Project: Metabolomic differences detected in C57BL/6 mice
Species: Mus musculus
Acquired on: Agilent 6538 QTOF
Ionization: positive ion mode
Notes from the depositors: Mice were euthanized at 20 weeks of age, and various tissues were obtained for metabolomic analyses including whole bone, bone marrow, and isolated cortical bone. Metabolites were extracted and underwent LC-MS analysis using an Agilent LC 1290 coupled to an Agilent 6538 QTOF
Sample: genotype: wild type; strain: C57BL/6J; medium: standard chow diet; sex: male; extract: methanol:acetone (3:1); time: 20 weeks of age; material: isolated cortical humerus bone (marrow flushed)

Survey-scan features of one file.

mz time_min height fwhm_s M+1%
580.541 3.66 2.8e3 16 -
444.661 3.66 2.1e3 19 -
1125.638 3.68 9.3e3 7 51
582.302 3.68 6.5e3 10 72
580.315 3.68 4.9e3 8 -
643.235 3.68 4.4e3 11 -
1121.666 3.68 4.0e3 7 63
627.265 3.68 3.6e3 11 -
466.626 3.68 2.0e3 11 -
732.400 3.68 2.0e3 10 -
958.284 3.68 1.9e3 15 -
838.371 3.68 1.6e3 10 -
242.071 3.71 9.6e3 16 -
365.100 3.71 2.8e3 56 -
372.722 3.71 1.4e3 16 -
226.100 3.73 3.5e3 14 -
198.086 3.73 2.5e3 14 -
144.099 3.73 2.5e3 20 -
114.062 3.73 2.2e3 8 -
330.742 3.73 1.8e3 19 -
344.997 3.73 1.6e3 20 -
646.529 3.73 1.6e3 5 -
329.024 3.73 1.4e3 8 -
146.115 3.75 7.5e3 23 -
145.044 3.75 2.9e3 19 -
183.001 3.75 1.6e3 11 -
940.303 3.75 1.6e3 8 -
270.786 3.75 1.4e3 14 -
864.382 3.75 1.4e3 10 -
243.177 3.77 1.3e4 11 -
270.014 3.77 5.7e3 12 -
174.015 3.77 4.6e3 23 -
245.176 3.77 4.5e3 12 -
300.000 3.77 3.4e3 12 -
625.272 3.77 3.0e3 7 -
246.070 3.77 2.6e3 8 -
1153.690 3.77 1.8e3 12 -
254.039 3.77 1.4e3 11 -
152.051 3.80 5.2e3 15 -
285.988 3.80 5.1e3 16 -
340.002 3.80 1.9e3 16 -
265.207 3.80 1.5e3 11 -
1165.692 3.82 3.5e3 14 56
322.046 3.82 3.2e3 10 -
398.728 3.82 1.6e3 15 -
595.841 3.84 2.3e3 10 -
582.630 3.84 1.9e3 10 -
424.737 3.84 1.9e3 14 -
202.175 3.84 1.7e3 18 -
240.025 3.84 1.4e3 11 -
604.318 3.87 1.3e4 14 80
1169.664 3.87 9.6e3 14 58
588.343 3.87 8.2e3 10 53
266.835 3.87 4.2e3 18 -
255.999 3.87 3.3e3 7 -
276.048 3.87 2.0e3 16 -
464.720 3.87 2.0e3 7 -
257.973 3.87 1.9e3 10 -
329.018 3.87 1.9e3 15 -
509.150 3.87 1.8e3 11 -
140.989 3.87 1.8e3 12 -
922.475 3.87 1.7e3 8 -
586.851 3.87 1.7e3 12 -
109.081 3.87 1.5e3 10 -
624.611 3.87 1.4e3 11 -
1154.698 3.87 1.4e3 10 -
594.340 3.89 1.1e4 10 58
602.328 3.89 1.1e4 10 49
632.309 3.89 1.0e4 11 -
103.036 3.89 9.7e3 26 -
229.923 3.89 3.5e3 11 -
271.972 3.89 3.4e3 12 -
344.029 3.89 3.2e3 11 -
703.237 3.89 2.2e3 7 -
650.612 3.89 1.5e3 14 -
122.923 3.91 1.0e4 14 -
184.089 3.91 9.6e3 15 -
264.839 3.91 8.9e3 16 -
267.107 3.91 5.3e3 5 -
687.263 3.91 4.1e3 11 33
232.891 3.91 3.8e3 14 -
671.292 3.91 3.8e3 5 -
205.063 3.91 3.6e3 12 -
775.366 3.91 3.4e3 12 37
250.862 3.91 3.0e3 11 -
672.419 3.91 2.6e3 10 82
139.910 3.91 1.9e3 14 -
450.739 3.91 1.9e3 10 -
273.949 3.91 1.8e3 7 -
227.945 3.91 1.6e3 12 -
324.028 3.91 1.5e3 10 -
634.638 3.91 1.5e3 8 -
434.765 3.91 1.4e3 10 -
921.454 3.91 1.4e3 8 -
137.106 3.93 8.9e3 35 -
610.352 3.93 6.4e3 15 98
697.292 3.93 5.9e3 10 29
328.053 3.93 5.9e3 10 -
248.866 3.93 5.7e3 14 -
318.157 3.93 5.6e3 7 -
